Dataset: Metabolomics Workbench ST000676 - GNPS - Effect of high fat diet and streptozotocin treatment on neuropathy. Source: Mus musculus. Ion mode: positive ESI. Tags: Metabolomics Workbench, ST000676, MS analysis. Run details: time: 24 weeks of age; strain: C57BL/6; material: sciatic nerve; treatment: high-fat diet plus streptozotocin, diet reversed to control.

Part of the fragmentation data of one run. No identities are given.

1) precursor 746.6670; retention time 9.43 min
(184.0728,41)
(269.2182,3)
(287.2388,5)
(339.2896,4)
(361.2702,5)
(425.3978,34)
(605.5511,100)
(631.5511,3)
(631.5799,5)
(711.6351,13)
(729.6340,17)
(744.2357,3)

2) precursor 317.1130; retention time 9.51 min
(88.1116,1)
(97.0941,2)
(256.9642,14)
(264.2357,1)
(282.2680,1)
(317.1162,100)

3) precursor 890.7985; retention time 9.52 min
(184.0747,10)
(185.0759,4)
(575.5027,38)
(576.5073,3)
(577.5193,24)
(591.4981,100)
(593.5110,18)
(595.4762,4)
(603.5365,26)
(617.5100,65)
(619.5286,39)
(705.6669,4)
(835.6057,4)
(849.6314,4)
(872.7078,31)
(873.7492,21)
(886.7266,33)

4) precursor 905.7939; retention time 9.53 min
(59.0626,17)
(184.0714,11)
(604.5508,8)
(605.5435,6)
(606.5518,12)
(818.6703,7)
(846.6296,4)
(846.6841,15)
(847.6948,100)
(894.6843,5)
(902.8555,5)

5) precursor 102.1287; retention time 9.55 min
(58.0677,6)
(60.0474,86)
(60.0832,26)
(74.0980,4)
(102.1280,100)

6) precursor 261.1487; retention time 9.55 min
(98.9747,100)
(99.9784,37)
(140.0014,22)
(141.0088,22)
(158.9938,9)
(160.0036,41)
(160.0407,12)
(201.0643,26)
(261.1457,89)

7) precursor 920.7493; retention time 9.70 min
(262.2293,1)
(465.3553,2)
(467.3701,3)
(475.3790,1)
(477.3950,2)
(479.4160,1)
(491.3753,3)
(493.3893,3)
(501.3901,3)
(503.4079,1)
(573.4881,1)
(574.4954,1)
(575.5021,11)
(577.5193,2)
(601.5159,3)
(603.5327,26)
(605.5418,2)
(621.5344,1)
(631.5694,1)
(651.5439,1)
(735.6323,3)
(737.6434,2)
(757.6331,3)
(763.6331,1)
(764.6369,3)
(774.6664,1)
(775.6702,6)
(861.6356,2)
(885.7906,8)
(903.8080,4)
(920.7476,100)

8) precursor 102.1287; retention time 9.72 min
(58.0680,8)
(60.0472,87)
(60.0831,26)
(74.0985,5)
(102.1277,100)

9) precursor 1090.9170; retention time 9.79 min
(628.6001,12)
(646.6112,14)
(664.6221,3)
(1072.9076,100)
(1090.9130,77)

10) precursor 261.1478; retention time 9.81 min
(98.9752,100)
(140.0035,5)
(141.0014,10)
(158.9985,22)
(159.0154,6)
(159.0339,28)
(200.0580,6)
(201.0614,6)

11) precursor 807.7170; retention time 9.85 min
(59.0628,4)
(184.0746,1)
(507.4579,1)
(508.4479,1)
(536.4638,1)
(536.4808,1)
(547.4670,1)
(548.4666,1)
(549.4802,1)
(563.4987,1)
(576.4860,1)
(606.5392,1)
(772.6697,1)
(797.6608,2)
(797.6945,1)
(807.7111,100)

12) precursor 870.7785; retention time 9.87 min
(184.0730,42)
(263.2340,3)
(311.2563,3)
(547.4693,6)
(548.4747,20)
(549.4764,19)
(570.4566,5)
(571.4702,20)
(572.4732,22)
(573.4833,100)
(574.4897,32)
(575.4938,35)
(577.5144,3)
(596.4728,6)
(597.4780,16)
(598.4887,25)
(599.4969,74)
(600.5067,5)
(601.5128,20)
(602.5172,4)
(603.5203,6)
(685.6094,4)
(835.7059,10)
(853.7180,97)

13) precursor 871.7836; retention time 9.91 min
(184.0730,22)
(548.4752,6)
(549.4772,9)
(550.4786,7)
(571.4696,9)
(572.4728,18)
(573.4859,54)
(574.4888,100)
(575.5015,7)
(576.5025,11)
(598.4869,4)
(599.5014,36)
(600.5043,71)
(601.5126,7)
(602.5175,17)
(603.5255,4)
(604.5250,4)
(836.7176,7)
(854.7272,72)
(868.9734,3)

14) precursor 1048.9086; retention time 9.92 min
(264.2675,6)
(586.5879,5)
(604.5992,12)
(630.6159,6)
(1030.8940,100)
(1048.9034,52)

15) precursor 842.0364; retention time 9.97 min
(184.0733,100)
(422.4204,8)
(422.4420,4)
(423.4451,11)
(547.4790,4)
(575.5065,6)
(577.5149,7)
(656.5533,4)
(656.5763,5)
(679.6652,5)
(823.6998,7)

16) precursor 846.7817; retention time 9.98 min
(184.0739,5)
(263.2359,4)
(545.4552,6)
(546.4590,19)
(547.4686,44)
(548.4743,75)
(549.4778,77)
(550.4898,19)
(551.4939,20)
(571.4710,5)
(572.4748,16)
(573.4838,47)
(574.4898,91)
(575.4928,100)
(576.5043,9)
(577.5082,10)
(599.5021,8)
(600.5059,29)
(601.5095,41)
(602.5211,11)
(603.5239,15)
(661.6112,6)
(811.7045,10)
(829.7169,64)
(844.0383,6)

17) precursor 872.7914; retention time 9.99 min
(184.0735,50)
(263.2369,5)
(264.2407,3)
(571.4710,4)
(572.4741,12)
(573.4852,50)
(574.4896,98)
(575.4926,100)
(576.5050,14)
(577.5080,14)
(599.5013,27)
(600.5059,76)
(601.5085,84)
(602.5186,3)
(603.5203,4)
(687.6232,5)
(837.7219,11)
(854.7261,4)
(855.7324,93)
(869.9550,10)

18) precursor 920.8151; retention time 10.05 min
(201.1632,3)
(203.1792,4)
(267.2104,3)
(269.2261,6)
(285.2209,5)
(287.2370,7)
(293.2254,3)
(311.2420,9)
(313.2542,4)
(337.2727,12)
(339.2888,9)
(573.4868,45)
(575.5016,97)
(597.4855,4)
(599.5017,100)
(601.5169,70)
(621.4862,47)
(623.5015,61)
(625.5158,15)
(647.5016,10)
(649.5169,31)
(885.7239,8)
(903.7409,75)
(917.8231,8)

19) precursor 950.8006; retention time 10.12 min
(184.0730,1)
(264.2437,1)
(265.2540,1)
(339.2896,1)
(381.2983,1)
(449.3587,1)
(463.3799,2)
(464.3785,1)
(465.3914,2)
(491.3716,1)
(493.3871,11)
(495.4064,1)
(509.3802,5)
(577.5149,1)
(601.5189,1)
(602.5179,1)
(603.5312,11)
(604.5344,1)
(605.5426,2)
(619.5272,1)
(652.5292,1)
(679.5737,2)
(748.6530,1)
(763.6652,3)
(773.6283,1)
(774.6581,1)
(791.6770,1)
(792.6680,2)
(805.7252,1)
(933.7770,1)
(947.7501,1)
(950.7955,100)

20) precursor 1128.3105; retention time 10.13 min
(207.0311,1)
(221.0801,3)
(264.2631,2)
(265.2712,1)
(281.0523,3)
(295.1039,2)
(325.3266,1)
(341.0128,3)
(355.0705,6)
(355.0963,1)
(415.0334,1)
(429.0834,9)
(503.0948,1)
(503.1110,2)
(614.6066,1)
(632.6199,1)
(632.6451,1)
(633.6179,1)
(1109.8826,2)
(1109.9326,13)
(1109.9672,9)
(1110.9379,3)
(1110.9781,5)
(1111.0104,1)
(1111.2878,3)
(1124.6868,1)
(1124.7506,1)
(1128.3107,100)

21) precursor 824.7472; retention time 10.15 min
(522.4633,2)
(523.4670,4)
(524.4661,5)
(525.4727,5)
(526.4803,4)
(527.4832,2)
(548.4767,3)
(549.4782,11)
(550.4824,17)
(551.4912,19)
(552.4931,16)
(553.5002,7)
(576.5068,2)
(577.5092,6)
(578.5136,8)
(579.5136,7)
(580.5276,1)
(581.5270,1)
(606.5435,1)
(807.7294,1)
(822.1345,1)
(824.7502,100)

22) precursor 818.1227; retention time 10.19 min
(184.0745,100)
(185.0762,14)
(547.4790,10)
(633.5801,18)
(655.6791,5)

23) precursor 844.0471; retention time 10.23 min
(125.0000,3)
(184.0731,100)
(185.0783,6)
(547.4706,4)
(573.4828,6)
(573.5110,6)
(575.5059,5)
(659.5596,3)
(659.5952,10)
(659.6228,3)
(689.6190,4)
(689.6464,7)
(841.9794,8)

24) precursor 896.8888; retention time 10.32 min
(293.2274,4)
(311.2371,9)
(313.2746,5)
(551.5023,100)
(575.5042,5)
(597.4893,3)
(599.5001,10)
(623.5016,56)
(879.7408,19)

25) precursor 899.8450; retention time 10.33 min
(261.2221,6)
(263.2386,4)
(265.2537,3)
(337.2748,3)
(339.2903,7)
(340.2934,4)
(549.4872,4)
(550.4902,7)
(575.5037,13)
(576.5070,27)
(577.5185,11)
(578.5217,19)
(597.4892,5)
(598.4908,11)
(599.5029,67)
(600.5061,92)
(601.5182,65)
(602.5208,91)
(603.5345,30)
(604.5373,51)
(625.5192,12)
(626.5225,29)
(627.5356,4)
(628.5380,11)
(864.7512,17)
(882.7607,100)
(896.9120,8)

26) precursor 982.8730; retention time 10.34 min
(60.0850,1)
(88.1126,1)
(102.1300,15)
(184.0725,1)
(575.4863,3)
(587.5107,1)
(601.5168,1)
(881.7211,1)
(881.7421,1)
(881.7861,1)
(982.8643,100)

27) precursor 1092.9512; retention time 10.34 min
(427.3069,1)
(549.4755,1)
(630.6224,1)
(632.6324,1)
(646.6465,2)
(648.6680,11)
(664.6619,3)
(666.6762,25)
(822.7515,1)
(997.8181,1)
(1027.8334,3)
(1032.7072,1)
(1057.8844,2)
(1074.9381,27)
(1075.9473,1)
(1092.9587,100)

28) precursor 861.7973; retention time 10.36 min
(263.2352,4)
(548.4682,5)
(560.4787,4)
(561.4832,47)
(562.4861,78)
(563.4987,55)
(564.5027,100)
(565.5186,5)
(566.5168,7)
(573.4820,12)
(574.4929,22)
(575.4951,46)
(576.5025,94)
(577.5089,5)
(578.5192,11)
(587.5013,40)
(588.5010,87)
(589.5139,16)
(590.5168,41)
(592.5335,4)
(601.5157,19)
(602.5197,50)
(603.5363,12)
(604.5371,26)
(616.5200,4)
(676.6331,10)
(826.7313,5)
(844.7415,36)
(859.0448,4)

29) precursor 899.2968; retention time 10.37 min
(203.1805,5)
(269.2261,6)
(287.2359,10)
(313.2726,9)
(339.2884,8)
(551.5021,6)
(552.5073,3)
(575.4996,17)
(576.5025,9)
(577.5168,100)
(578.5211,54)
(599.5014,35)
(600.5046,22)
(601.5153,21)
(602.5197,11)
(603.5278,7)
(604.5361,3)
(625.5159,37)
(626.5208,23)
(881.7556,20)
(882.7604,30)
(896.9180,3)

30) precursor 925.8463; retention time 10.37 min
(203.1790,4)
(265.2516,3)
(269.2253,4)
(287.2362,7)
(288.2391,4)
(313.2544,8)
(314.2571,5)
(315.2674,3)
(339.2882,12)
(340.2913,7)
(575.5006,19)
(576.5052,28)
(577.5159,20)
(578.5198,32)
(600.5011,5)
(601.5170,24)
(602.5197,41)
(603.5314,48)
(604.5344,82)
(625.5164,44)
(626.5199,86)
(627.5330,16)
(628.5356,36)
(630.5490,4)
(651.5330,20)
(652.5357,48)
(653.5491,4)
(654.5518,8)
(890.7619,12)
(908.7750,100)
(922.8453,7)

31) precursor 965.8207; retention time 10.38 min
(59.0641,3)
(879.7134,1)
(880.7466,11)
(883.7821,1)
(905.6871,1)
(905.7133,1)
(905.7571,1)
(962.5936,1)
(965.8112,100)

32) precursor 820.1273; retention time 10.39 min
(184.0745,100)
(523.4550,8)
(547.4753,34)
(548.4630,25)
(549.4792,76)
(549.5038,34)

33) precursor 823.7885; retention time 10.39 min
(523.4666,12)
(524.4739,23)
(549.4863,53)
(550.4897,100)
(551.5012,21)
(552.5051,42)
(577.5167,14)
(578.5212,30)

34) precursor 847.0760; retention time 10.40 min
(184.0737,20)
(547.4683,37)
(549.4868,44)
(551.5054,4)
(573.4857,39)
(575.4951,100)
(576.5080,3)
(577.5175,6)
(601.5147,17)
(661.6027,13)
(829.7175,11)

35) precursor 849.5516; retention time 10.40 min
(263.2373,4)
(313.2747,3)
(548.4736,4)
(549.4875,50)
(550.4902,62)
(551.5024,41)
(552.5051,54)
(575.5015,92)
(576.5050,100)
(577.5170,44)
(578.5202,61)
(603.5348,9)
(604.5377,17)
(832.7453,9)
(847.0576,4)

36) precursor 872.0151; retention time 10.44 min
(184.0716,100)
(185.0757,8)
(573.4793,9)
(574.5025,5)
(575.5065,9)
(598.4733,6)
(599.4940,3)
(600.5049,11)
(601.5280,6)
(686.6146,6)
(687.6337,9)
(854.7394,4)

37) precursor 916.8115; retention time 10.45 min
(610.8685,4)
(611.8782,38)
(612.8843,100)
(613.8909,63)
(614.8939,7)
(916.8165,32)

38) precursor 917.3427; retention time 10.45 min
(611.8784,17)
(612.8837,91)
(613.8906,69)
(614.8945,11)
(914.4090,3)
(917.3430,100)

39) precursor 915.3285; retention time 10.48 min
(609.8655,5)
(610.8726,45)
(611.8792,47)
(612.8847,30)
(613.8902,12)
(614.8951,2)
(915.3318,100)

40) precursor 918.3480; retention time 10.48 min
(612.8852,23)
(613.8900,94)
(614.8969,23)
(918.3496,100)
